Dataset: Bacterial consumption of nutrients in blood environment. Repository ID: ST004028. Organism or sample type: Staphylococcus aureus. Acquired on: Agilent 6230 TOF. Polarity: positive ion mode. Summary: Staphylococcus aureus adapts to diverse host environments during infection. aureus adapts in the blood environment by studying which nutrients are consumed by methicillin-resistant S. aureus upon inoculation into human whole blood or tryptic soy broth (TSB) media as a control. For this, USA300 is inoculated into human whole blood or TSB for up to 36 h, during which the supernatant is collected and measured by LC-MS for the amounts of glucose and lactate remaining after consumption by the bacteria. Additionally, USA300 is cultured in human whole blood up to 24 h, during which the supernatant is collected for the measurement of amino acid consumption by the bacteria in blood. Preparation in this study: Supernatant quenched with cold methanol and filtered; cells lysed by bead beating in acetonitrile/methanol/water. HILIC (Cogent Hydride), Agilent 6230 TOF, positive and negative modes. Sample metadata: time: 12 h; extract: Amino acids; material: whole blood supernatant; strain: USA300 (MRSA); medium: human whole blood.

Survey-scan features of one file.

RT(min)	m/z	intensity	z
12.27	76.529	1.8e4	-
12.27	229.094	1.7e4	-
12.27	192.063	1.6e4	-
12.27	193.557	1.5e4	-
12.27	216.091	1.4e4	-
12.27	257.032	1.2e4	-
12.27	118.535	1.1e4	-
12.27	447.146	1.0e4	-
12.27	241.206	9.0e3	-
12.27	255.101	7.8e3	-
12.27	150.572	7.5e3	-
12.27	266.176	7.5e3	-
12.27	301.121	7.1e3	-
12.27	339.038	6.4e3	-
12.29	132.074	3.3e4	-
12.29	151.037	2.5e4	-
12.29	155.529	2.4e4	-
12.29	299.049	2.2e4	-
12.29	241.037	1.5e4	-
12.29	327.075	1.2e4	-
12.29	135.069	1.2e4	-
12.29	300.037	1.1e4	-
12.29	277.105	1.0e4	-
12.29	301.056	9.9e3	-
12.29	105.997	9.6e3	-
12.29	183.091	8.0e3	-
12.31	129.094	3.4e4	-
12.31	123.568	2.2e4	-
12.31	176.554	1.6e4	-
12.31	126.507	1.6e4	-
12.31	391.076	1.2e4	-
12.31	356.054	1.1e4	-
12.31	241.091	1.0e4	-
12.31	113.042	1.0e4	-
12.31	281.002	9.2e3	-
12.31	133.560	8.2e3	-
12.32	74.528	1.7e4	-
12.32	208.561	1.3e4	-
12.32	135.515	1.2e4	-
12.32	335.027	1.0e4	-
12.32	167.085	9.9e3	-
12.32	235.138	8.7e3	-
12.32	68.021	7.4e3	-
12.34	61.029	3.2e4	-
12.34	196.555	1.2e4	-
12.34	194.060	9.8e3	-
12.34	219.058	8.9e3	-
12.34	121.555	8.8e3	-
12.34	92.993	7.7e3	-
12.34	159.076	7.7e3	-
12.34	177.585	7.5e3	-
12.34	125.553	6.5e3	-
12.36	167.535	1.7e4	-
12.36	285.114	1.1e4	-
12.36	115.553	7.4e3	-
12.36	218.076	6.9e3	-
12.36	204.153	6.6e3	-
12.37	283.104	2.3e4	-
12.37	276.092	9.9e3	-
12.37	142.113	8.1e3	-
12.37	160.579	8.0e3	-
12.37	302.003	7.4e3	-
12.37	273.164	6.4e3	-
12.39	258.068	3.6e4	-
12.39	200.047	1.8e4	-
12.39	159.016	1.8e4	-
12.39	288.116	1.7e4	-
12.39	179.540	1.6e4	-
12.39	286.541	1.3e4	-
12.39	273.112	1.3e4	-
12.39	249.014	1.1e4	-
12.39	221.119	9.5e3	-
12.39	69.984	8.8e3	-
12.39	191.546	8.8e3	-
12.39	344.040	8.2e3	-
12.39	115.549	6.4e3	-
12.41	217.046	3.1e4	-
12.41	300.115	2.9e4	-
12.41	263.088	2.8e4	-
12.41	134.496	2.0e4	-
12.41	272.086	1.8e4	-
12.41	56.975	1.7e4	-
12.41	278.034	1.5e4	-
12.41	185.599	1.3e4	-
12.41	155.008	1.3e4	-
12.41	163.578	1.3e4	-
12.41	305.140	1.2e4	-
12.41	113.982	1.2e4	-
12.41	207.990	1.1e4	-
12.41	266.083	1.0e4	-
12.41	319.018	9.2e3	-
12.41	150.518	8.5e3	-
12.41	136.015	8.1e3	-
12.41	460.966	7.9e3	-
12.41	265.033	7.3e3	-
12.41	276.151	7.1e3	-
12.41	256.098	6.5e3	-
12.42	115.044	3.5e4	-
12.42	163.519	3.4e4	-
12.42	204.545	3.1e4	-
